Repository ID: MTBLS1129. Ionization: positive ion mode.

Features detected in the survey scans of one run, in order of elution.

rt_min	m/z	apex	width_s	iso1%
2.71	758.569	1.1e4	2	76
2.71	766.359	6.2e3	3	-
2.71	766.760	6.2e3	5	-
2.72	583.904	1.0e4	2	-
2.72	346.197	8.9e3	2	-
2.72	486.417	7.4e3	2	123
2.72	583.698	1.2e4	2	-
2.72	583.500	7.4e3	2	-
2.73	486.582	9.2e3	3	59
2.73	736.159	8.3e3	3	-
2.73	735.960	7.6e3	2	-
2.73	736.368	6.4e3	2	-
2.74	948.958	9.5e3	4	-
2.74	478.487	1.3e4	2	31
2.74	478.240	1.3e4	2	-
2.74	413.882	1.0e4	2	56
2.74	478.735	7.8e3	3	-
2.74	637.653	6.1e3	2	-
2.74	637.310	6.1e3	3	-
2.75	278.119	2.7e4	3	-
2.75	538.779	2.2e4	2	-
2.75	431.232	7.5e3	2	-
2.75	432.278	4.7e4	2	16
2.75	437.235	3.9e4	2	17
2.75	278.116	2.9e4	2	-
2.75	300.199	1.8e4	2	31
2.75	539.032	1.5e4	2	-
2.75	415.253	1.2e4	2	21
2.75	539.280	6.8e3	2	-
2.75	431.027	6.3e3	2	-
2.76	599.389	4.3e4	2	26
2.76	263.138	1.4e4	3	-
2.76	343.540	8.6e3	2	59
2.76	539.288	6.3e3	3	-
2.76	688.768	8.2e3	2	58
2.77	343.130	8.8e3	2	-
2.78	397.226	1.7e4	2	43
2.78	272.933	7.5e3	37	-
2.79	248.223	2.0e4	2	14
2.79	442.926	1.5e4	3	63
2.79	663.887	6.0e3	2	80
2.79	441.785	5.7e3	2	55
2.80	462.254	1.3e4	2	-
2.82	255.942	1.1e4	2	-
2.84	476.305	4.3e4	2	18
2.84	481.261	2.9e4	2	-
2.84	459.278	6.8e3	2	-
2.84	235.181	1.8e4	2	-
2.86	434.193	8.2e3	2	-
2.86	578.252	6.5e3	2	86
2.87	565.603	5.5e4	2	83
2.87	594.615	1.4e4	2	87
2.87	433.942	8.4e3	2	59
2.88	393.201	5.5e4	2	39
2.88	520.803	4.9e4	2	51
2.88	393.453	4.8e4	2	-
2.88	393.953	7.0e3	2	-
2.88	360.186	6.0e3	3	48
2.89	523.932	2.1e4	3	117
2.90	462.741	8.8e3	2	49
2.91	520.332	3.6e4	2	-
2.91	525.286	2.3e4	2	21
2.92	583.807	9.0e3	2	61
2.93	572.813	2.5e4	2	59
2.93	394.861	1.2e4	2	56
2.93	471.261	9.6e3	3	-
2.93	471.008	9.0e3	2	53
2.93	591.790	8.9e3	3	69
2.93	583.798	8.7e3	3	62
2.94	564.318	1.5e4	2	69
2.94	506.506	6.9e3	2	67
2.95	400.243	2.3e4	2	62
2.95	599.845	2.2e4	2	62
2.95	610.843	1.2e4	2	21
2.95	514.802	1.1e4	2	65
2.95	97.991	4.2e4	120	-
2.95	448.209	1.7e4	2	68
2.95	239.966	7.1e3	19	-
2.97	564.358	3.0e4	1	21
2.97	569.312	1.7e4	2	22
2.98	956.596	1.1e4	3	14
2.98	956.739	1.1e4	2	-
2.98	956.880	1.0e4	3	-
2.98	957.022	9.4e3	3	-
2.98	956.448	8.0e3	3	27
2.98	837.148	6.9e3	3	-
2.98	837.278	6.8e3	3	-
2.98	957.171	6.5e3	3	-
2.99	459.230	1.3e4	2	53
2.99	459.478	1.2e4	2	-
2.99	612.320	8.2e3	2	-
3.00	183.185	7.3e3	3	-
3.01	783.356	7.9e3	2	-
3.02	279.095	6.1e4	1	13
3.02	198.940	1.9e4	1	14
3.02	188.921	1.6e4	2	-
3.02	318.879	1.4e4	1	-
3.02	231.907	9.5e3	8	-
3.03	783.854	1.5e4	3	80
3.03	535.557	7.4e3	3	68
